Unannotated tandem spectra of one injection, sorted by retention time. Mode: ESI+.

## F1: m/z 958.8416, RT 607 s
+++ (over 20%): [958.842; 637.577]
++ (5 to 20%): [876.720; 941.822; 625.517; 659.558; 923.808; 699.554]
+ (up to 5%): [287.239; 901.739]

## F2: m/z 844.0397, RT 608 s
+++ (over 20%): [523.474; 599.503; 577.516; 571.474]
++ (5 to 20%): [287.236; 827.712; 545.453; 269.224; 203.182; 551.500]

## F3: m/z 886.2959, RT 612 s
+++ (over 20%): [886.294; 581.835; 564.506; 869.750; 613.889; 565.509; 613.510; 612.504; 538.487; 627.524]

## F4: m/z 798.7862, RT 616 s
+++ (over 20%): [525.477; 524.474; 553.509; 552.506; 523.471]
++ (5 to 20%): [551.502]
+ (up to 5%): [725.698]

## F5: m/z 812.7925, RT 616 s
+++ (over 20%): [812.792; 567.558; 539.526; 523.472]
++ (5 to 20%): [524.474]
+ (up to 5%): [538.520; 566.553]

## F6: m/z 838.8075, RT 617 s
+++ (over 20%): [567.556; 565.541; 549.487; 838.806; 539.526; 593.573]
++ (5 to 20%): [550.492; 551.505; 566.552; 564.538]

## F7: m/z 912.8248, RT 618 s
+++ (over 20%): [912.825]
++ (5 to 20%): [567.557; 877.809; 639.572; 827.708; 895.805]
+ (up to 5%): [565.542; 638.581; 653.560; 578.523]

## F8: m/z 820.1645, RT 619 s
+++ (over 20%): [549.488; 547.470]
++ (5 to 20%): [551.508; 521.460; 575.497]
+ (up to 5%): [803.668; 566.540; 575.472; 547.507]

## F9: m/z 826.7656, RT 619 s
+++ (over 20%): [826.771; 552.498; 553.503]
++ (5 to 20%): [551.494; 554.511; 555.511; 550.489]
+ (up to 5%): [526.483; 580.522; 525.475]

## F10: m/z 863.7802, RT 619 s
+++ (over 20%): [564.536; 592.568; 575.502]
++ (5 to 20%): [590.549; 577.515; 59.063; 563.531; 604.537; 565.543; 566.553]

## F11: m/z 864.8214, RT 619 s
+++ (over 20%): [864.818; 565.540; 593.571; 575.502]
++ (5 to 20%): [591.555; 577.517; 576.506; 567.556; 847.798]
+ (up to 5%): [564.537]

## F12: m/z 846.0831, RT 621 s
+++ (over 20%): [575.499; 547.462; 573.485]
++ (5 to 20%): [549.473; 577.518; 828.788; 551.537; 829.734; 524.485; 551.496]

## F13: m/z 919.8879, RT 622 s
+++ (over 20%): [614.894; 615.898; 613.891; 88.114]
+ (up to 5%): [616.901]

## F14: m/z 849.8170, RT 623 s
+++ (over 20%): [576.505; 578.519; 550.489; 575.501; 549.486; 577.516; 552.505; 551.501]
++ (5 to 20%): [832.747; 604.537]

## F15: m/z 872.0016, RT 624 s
+++ (over 20%): [551.502; 599.503]
++ (5 to 20%): [313.274; 287.236; 855.738; 269.227; 203.180]
+ (up to 5%): [855.777]

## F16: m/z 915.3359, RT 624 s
+++ (over 20%): [915.331; 611.878; 610.871; 612.884; 613.890]
++ (5 to 20%): [609.866]
+ (up to 5%): [614.894]

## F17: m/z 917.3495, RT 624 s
+++ (over 20%): [612.883; 917.342; 613.889; 611.879]
++ (5 to 20%): [614.896]

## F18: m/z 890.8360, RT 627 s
+++ (over 20%): [591.526; 590.523; 605.542; 604.537; 589.519]
++ (5 to 20%): [873.784; 603.534; 601.517; 593.567; 567.557]

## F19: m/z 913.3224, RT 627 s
+++ (over 20%): [913.321; 609.867; 610.873; 608.861; 592.537]
++ (5 to 20%): [611.877; 591.533; 896.777; 626.524; 612.886]

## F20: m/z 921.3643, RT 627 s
+++ (over 20%): [615.898; 616.902; 614.896; 102.128]
++ (5 to 20%): [613.889; 88.113]
+ (up to 5%): [617.900]

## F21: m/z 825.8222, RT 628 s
+++ (over 20%): [552.504; 551.500; 554.402]
++ (5 to 20%): [554.043; 553.509; 239.236; 553.863; 554.227]
+ (up to 5%): [823.139; 240.240]

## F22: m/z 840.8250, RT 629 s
+++ (over 20%): [567.555; 551.501; 840.821]
++ (5 to 20%): [552.506; 566.554]

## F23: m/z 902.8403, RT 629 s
+++ (over 20%): [629.540; 628.537; 885.782; 552.505; 553.509; 603.531; 627.530]
++ (5 to 20%): [579.527; 581.542; 578.520]

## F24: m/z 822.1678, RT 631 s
+++ (over 20%): [549.487; 551.502]
++ (5 to 20%): [523.471; 577.513]
+ (up to 5%): [577.543]

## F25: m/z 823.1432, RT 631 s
+++ (over 20%): [549.487; 551.505; 550.488; 552.508]
++ (5 to 20%): [577.517; 523.458; 567.577; 578.521; 523.487; 567.550]

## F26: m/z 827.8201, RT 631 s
+++ (over 20%): [553.510; 554.513; 552.507]
++ (5 to 20%): [551.503]

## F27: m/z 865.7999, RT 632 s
+++ (over 20%): [566.553; 577.519; 592.569]
++ (5 to 20%): [567.557; 593.574; 578.521; 59.063]
+ (up to 5%): [565.547]

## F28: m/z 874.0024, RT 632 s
+++ (over 20%): [551.504; 575.513; 575.486; 601.517; 603.522; 857.757; 786.597; 592.577; 577.505; 813.733]

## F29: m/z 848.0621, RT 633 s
+++ (over 20%): [549.486; 577.517; 575.502]
++ (5 to 20%): [551.501; 576.511; 562.492; 830.746; 576.548; 548.508]
+ (up to 5%): [548.476]

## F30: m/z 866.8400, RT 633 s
+++ (over 20%): [866.836; 567.555; 593.571; 577.518]
++ (5 to 20%): [578.521; 566.551]
+ (up to 5%): [592.567; 849.809]

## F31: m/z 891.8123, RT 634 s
+++ (over 20%): [592.568; 603.535]
++ (5 to 20%): [593.572; 59.063; 604.537; 591.557]
+ (up to 5%): [874.825]

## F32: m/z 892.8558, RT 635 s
+++ (over 20%): [593.571; 892.851; 603.534]
++ (5 to 20%): [604.537; 592.567; 875.828]

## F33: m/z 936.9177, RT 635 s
+++ (over 20%): [102.128; 88.113; 855.732; 103.131]
++ (5 to 20%): [591.557; 590.558; 919.814; 652.534; 104.073; 593.572]

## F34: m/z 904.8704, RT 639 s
+++ (over 20%): [605.542; 604.538; 603.534]
++ (5 to 20%): [887.800; 631.557; 630.556; 602.523; 606.553; 579.527]
+ (up to 5%): [580.538]

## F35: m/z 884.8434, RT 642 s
+++ (over 20%): [563.540; 537.524; 867.780; 611.540; 585.525; 625.520]
++ (5 to 20%): [287.237; 627.531; 599.503]
+ (up to 5%): [313.259]

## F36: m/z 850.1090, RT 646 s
+++ (over 20%): [577.518; 551.503; 550.527]
++ (5 to 20%): [576.542; 549.520; 564.538; 575.538; 578.523; 590.552; 832.780]

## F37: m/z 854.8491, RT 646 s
+++ (over 20%): [581.540; 580.537; 553.509; 552.506; 579.535; 551.504]
++ (5 to 20%): [781.762]

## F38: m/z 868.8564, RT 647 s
+++ (over 20%): [868.852; 595.587; 567.556; 579.534]
++ (5 to 20%): [580.537; 551.502]
+ (up to 5%): [594.572; 566.545; 581.540]

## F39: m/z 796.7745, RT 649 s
+++ (over 20%): [523.501; 537.520; 551.504]
++ (5 to 20%): [779.753]

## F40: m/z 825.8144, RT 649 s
+++ (over 20%): [825.808; 552.506]
++ (5 to 20%): [551.503; 752.727]
+ (up to 5%): [823.178]

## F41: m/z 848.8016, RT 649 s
+++ (over 20%): [549.521; 848.793; 575.535; 563.538; 577.523]
++ (5 to 20%): [831.778; 589.545; 603.537]
+ (up to 5%): [551.529]

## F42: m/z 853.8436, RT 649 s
+++ (over 20%): [853.833; 580.537]
++ (5 to 20%): [552.507; 579.534; 551.502]
+ (up to 5%): [780.759; 851.102; 714.708; 553.511]

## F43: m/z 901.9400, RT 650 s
+++ (over 20%): [603.535]
++ (5 to 20%): [552.577; 628.533; 580.535; 579.534; 884.825; 602.537; 615.557; 884.773; 627.537]

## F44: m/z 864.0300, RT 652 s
+++ (over 20%): [564.543; 590.558; 563.539; 589.555; 846.799; 578.523]
++ (5 to 20%): [577.519; 604.538]
+ (up to 5%): [565.545; 591.563]

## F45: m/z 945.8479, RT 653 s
+++ (over 20%): [945.857]
++ (5 to 20%): [646.585; 645.582]
+ (up to 5%): [604.539; 603.536; 928.851; 672.599; 618.558; 632.562; 564.506]

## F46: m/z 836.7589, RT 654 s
+++ (over 20%): [563.538; 537.522; 577.517; 551.503; 819.778]
++ (5 to 20%): [565.555]
+ (up to 5%): [535.508]

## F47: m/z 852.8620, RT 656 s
+++ (over 20%): [579.534; 551.502; 553.575; 563.539; 578.521]
++ (5 to 20%): [552.506; 835.832; 577.518; 564.538; 593.571]

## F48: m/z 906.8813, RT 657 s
+++ (over 20%): [605.548; 633.579; 607.563; 577.518; 551.502; 579.533]
+ (up to 5%): [889.822; 606.554; 634.588]

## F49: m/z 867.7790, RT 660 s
+++ (over 20%): [867.787; 580.538]
++ (5 to 20%): [579.534]
+ (up to 5%): [594.586; 568.586; 578.538; 567.564; 593.568]

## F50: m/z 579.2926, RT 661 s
+++ (over 20%): [301.141]
++ (5 to 20%): [579.294]

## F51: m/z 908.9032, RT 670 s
+++ (over 20%): [635.595; 607.565; 551.502; 579.532]
+ (up to 5%): [636.602]

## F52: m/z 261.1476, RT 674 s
+++ (over 20%): [98.975; 242.970; 160.037; 99.979; 159.031; 201.076; 140.000; 201.017]
++ (5 to 20%): [160.006; 201.063]

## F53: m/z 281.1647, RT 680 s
+++ (over 20%): [151.028; 150.026; 149.023; 281.166]
++ (5 to 20%): [207.091; 206.089]
+ (up to 5%): [121.028; 122.032; 205.086; 123.033]

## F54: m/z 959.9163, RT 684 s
+++ (over 20%): [959.907]
++ (5 to 20%): [881.886; 942.999; 808.796]
+ (up to 5%): [881.859; 59.062; 942.925; 899.748; 857.684; 924.934]

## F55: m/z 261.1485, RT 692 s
+++ (over 20%): [98.975; 201.071; 140.002; 242.973; 164.955; 159.036; 159.907; 158.997]
++ (5 to 20%): [159.028; 142.028]

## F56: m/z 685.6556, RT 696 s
+++ (over 20%): [685.660]
++ (5 to 20%): [391.285]
+ (up to 5%): [649.117; 649.615; 279.157; 123.116; 149.023; 468.417; 467.419; 440.378]

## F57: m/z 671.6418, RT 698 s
+++ (over 20%): [671.642]
+ (up to 5%): [551.500; 573.486; 393.300; 123.117; 635.104; 635.602; 669.504; 670.000]

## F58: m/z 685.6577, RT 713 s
+++ (over 20%): [685.657]
+ (up to 5%): [649.113; 391.283; 123.116; 649.619; 279.158; 468.418; 149.023]

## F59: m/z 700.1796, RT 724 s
+++ (over 20%): [700.177]
++ (5 to 20%): [602.517; 580.536]
+ (up to 5%): [663.630; 123.117; 664.139; 682.549; 683.593; 683.492]

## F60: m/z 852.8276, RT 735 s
+++ (over 20%): [579.529; 551.499; 578.522]
++ (5 to 20%): [553.510; 552.505; 577.520]

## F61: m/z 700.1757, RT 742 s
+++ (over 20%): [700.178]
++ (5 to 20%): [602.517; 580.536]
+ (up to 5%): [663.626; 123.117; 682.556; 697.931; 664.126; 683.606; 537.472]

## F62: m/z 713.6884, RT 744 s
+++ (over 20%): [713.691]
+ (up to 5%): [677.149; 677.646; 496.450; 631.499; 123.116; 457.197; 599.505; 615.504; 440.375]

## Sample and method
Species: Mus musculus
Study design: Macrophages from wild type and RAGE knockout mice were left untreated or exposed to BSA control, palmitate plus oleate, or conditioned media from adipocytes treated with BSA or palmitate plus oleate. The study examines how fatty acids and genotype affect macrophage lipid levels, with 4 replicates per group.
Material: macrophages
Method: QTOF positive mode
Treatment: adipocyte conditioned medium, palmitate + oleate
Genotype: wild type
Project: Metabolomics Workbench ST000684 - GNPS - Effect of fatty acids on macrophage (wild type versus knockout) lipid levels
